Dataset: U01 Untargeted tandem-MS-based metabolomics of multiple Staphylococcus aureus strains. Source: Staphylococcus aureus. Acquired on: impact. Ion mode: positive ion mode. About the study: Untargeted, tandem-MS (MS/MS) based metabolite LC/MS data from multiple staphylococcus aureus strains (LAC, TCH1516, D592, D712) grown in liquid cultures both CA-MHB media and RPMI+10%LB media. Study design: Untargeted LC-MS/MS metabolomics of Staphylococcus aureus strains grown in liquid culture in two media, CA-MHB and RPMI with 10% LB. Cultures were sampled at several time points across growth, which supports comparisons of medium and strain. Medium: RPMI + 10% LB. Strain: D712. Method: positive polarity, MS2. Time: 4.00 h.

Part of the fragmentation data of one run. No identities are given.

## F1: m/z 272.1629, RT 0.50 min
(84.0477,0.042), (84.0849,0.067), (100.1145,0.042), (102.0580,0.073), (110.0705,0.086), (111.0719,0.062), (112.0865,0.046), (119.0644,0.040), (126.0490,0.100), (127.0874,0.667), (128.0716,0.046), (128.0888,0.063), (129.1057,0.051), (130.0532,0.048), (130.1038,0.044), (136.0746,0.125), (139.0877,0.051), (140.0672,0.068), (153.0959,0.046), (154.0757,0.080), (155.0840,0.180), (169.1316,0.097), (173.0889,0.051), (181.0491,0.044), (181.1376,0.073), (187.1051,0.050), (193.1461,0.046), (199.1046,0.092), (209.1271,0.127), (215.1366,1.000), (216.1441,0.148), (224.1129,0.041), (234.1300,0.046), (235.1166,0.049), (255.1366,0.068), (258.1599,0.084)

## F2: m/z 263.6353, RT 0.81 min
(83.0578,0.046), (84.0414,0.201), (86.0848,0.070), (87.0942,0.053), (93.0295,0.036), (93.0520,0.054), (98.0780,0.041), (102.0326,0.046), (102.0562,0.071), (110.0723,1.000), (111.0799,0.092), (112.0683,0.064), (113.0905,0.043), (115.0299,0.044), (115.0894,0.042), (120.0855,0.043), (122.0758,0.049), (129.1037,0.044), (134.0735,0.037), (135.0607,0.058), (136.0804,0.094), (136.1023,0.036), (143.1156,0.151), (147.0875,0.046), (147.1109,0.047), (152.0612,0.037), (156.0738,0.083), (164.1086,0.056), (181.1089,0.059), (199.1080,0.047), (209.0972,0.107), (210.1190,0.047), (227.1130,0.334), (228.1151,0.090), (244.1562,0.059), (245.1412,0.083)

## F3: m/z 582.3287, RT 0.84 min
(84.0780,0.065), (101.1032,0.033), (129.1036,1.000), (130.0908,0.041), (130.1078,0.098), (169.1332,0.039), (195.0951,0.031), (212.1003,0.060), (215.1367,0.588), (216.1490,0.099), (222.1264,0.032), (239.1367,0.034), (240.1299,0.290), (241.1367,0.040), (254.1619,0.040), (325.2161,0.035), (343.2377,0.105), (344.2440,0.032), (351.1479,0.077), (351.1727,0.081), (368.2019,0.100), (465.2340,0.100), (564.3065,0.036), (565.3278,0.039), (582.3276,0.719)

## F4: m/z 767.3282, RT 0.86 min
(120.0810,0.396), (130.0523,0.068), (147.0762,0.295), (165.1079,0.446), (165.1422,0.065), (186.1021,0.063), (189.0811,0.066), (189.0956,0.082), (217.0872,0.223), (218.0865,0.066), (241.0860,0.177), (248.1368,0.098), (258.1062,0.381), (259.1034,0.235), (260.1046,0.072), (276.1342,1.000), (277.1295,0.127), (311.1074,0.061), (327.1172,0.062), (328.1134,0.164), (345.1612,0.149), (346.1171,0.249), (346.1523,0.109), (363.1711,0.245), (456.1858,0.077), (457.1277,0.062), (457.1708,0.112), (474.1895,0.254), (475.1733,0.108), (492.2046,0.311), (493.2093,0.159), (603.2053,0.085), (604.2505,0.062), (621.2445,0.206), (622.2424,0.109), (749.3013,0.127)

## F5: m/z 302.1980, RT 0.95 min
(81.0674,0.072), (84.0780,0.101), (95.0775,0.051), (101.0298,0.041), (102.0918,1.000), (103.0809,0.052), (103.0944,0.059), (110.0704,0.032), (123.1180,0.429), (128.0944,0.083), (184.1622,0.043)

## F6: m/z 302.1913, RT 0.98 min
(81.0720,0.051), (84.0831,0.071), (95.0892,0.071), (98.0629,0.032), (101.0229,0.039), (102.0928,1.000), (103.0937,0.067), (123.1176,0.383), (128.1043,0.113), (129.1059,0.036), (184.1642,0.057), (217.1408,0.033), (245.1139,0.062), (302.1884,0.334)

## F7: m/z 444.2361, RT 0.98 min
(130.0492,0.132), (147.0740,0.427), (173.1266,0.229), (213.0895,0.033), (227.1020,0.140), (230.1113,0.112), (244.1292,1.000), (245.1327,0.126)

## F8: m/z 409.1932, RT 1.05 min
(118.0655,0.032), (144.0846,0.051), (146.0625,0.278), (147.0651,0.032), (159.0956,0.059), (170.0676,0.035), (188.0717,1.000), (189.0768,0.111), (205.1042,0.085)

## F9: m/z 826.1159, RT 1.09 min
(146.0590,0.046), (188.0711,0.462), (189.0735,0.070), (205.0986,0.129), (622.0275,1.000), (623.0336,0.125)

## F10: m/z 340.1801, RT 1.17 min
(86.0934,0.052), (110.0731,1.000), (110.1050,0.049), (111.0744,0.078), (123.0560,0.104), (130.0503,0.153), (147.0779,0.092), (155.0916,0.348), (158.0845,0.043), (168.0680,0.047), (169.0674,0.053), (176.0817,0.052), (180.0781,0.082), (186.0900,0.108), (199.1128,0.050), (221.1040,0.136), (227.0915,0.064), (227.1198,0.055), (232.1122,0.057), (244.1235,0.093), (246.0943,0.044), (248.1027,0.106), (249.1016,0.177), (253.1720,0.048), (260.1187,0.108), (261.1228,0.044), (262.1077,0.046), (266.1194,0.327), (267.1268,0.051), (282.1478,0.044), (287.1145,0.112), (287.1376,0.100), (288.1065,0.278), (305.1242,0.257), (306.1711,0.047), (323.1380,0.270)

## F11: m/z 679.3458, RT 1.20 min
(110.0733,0.436), (155.0941,0.234), (185.0996,0.073), (186.0907,0.153), (227.1046,0.102), (244.1333,0.630), (245.1203,0.116), (248.0918,0.062), (248.1263,0.074), (249.1084,0.188), (266.1275,0.903), (267.1309,0.132), (271.1756,0.067), (288.1170,0.076), (289.1124,0.093), (305.1397,0.233), (306.1277,0.080), (323.1526,0.451), (324.1479,0.065), (325.1501,0.064), (326.1735,0.061), (373.1982,0.063), (390.2270,0.083), (391.2213,0.068), (401.1971,0.091), (408.2381,0.951), (409.2287,0.121), (419.2010,0.067), (436.2328,1.000), (437.2352,0.319), (438.2458,0.092), (441.2327,0.225), (534.2894,0.063), (542.3106,0.080), (622.0443,0.158), (644.3057,0.064)

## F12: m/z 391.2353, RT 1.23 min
(93.0738,0.044), (98.0743,0.043), (100.9713,0.044), (116.0753,0.045), (120.0846,0.230), (127.0854,0.070), (129.0667,0.061), (129.0987,0.199), (130.0902,0.110), (132.1225,0.052), (136.0740,0.058), (147.1145,0.348), (149.0257,0.044), (165.0090,0.045), (167.0882,0.052), (170.0684,0.071), (172.1187,0.052), (175.1014,0.047), (187.0773,0.065), (190.1506,0.043), (195.0836,0.061), (197.0977,0.047), (203.0860,0.079), (217.1332,0.156), (226.0470,0.052), (226.1581,0.132), (231.0998,0.043), (232.1041,0.067), (234.1053,0.139), (244.1677,1.000), (245.1003,0.057), (245.1550,0.150), (249.1760,0.108), (277.1578,0.053), (355.2268,0.048), (391.2370,0.143)
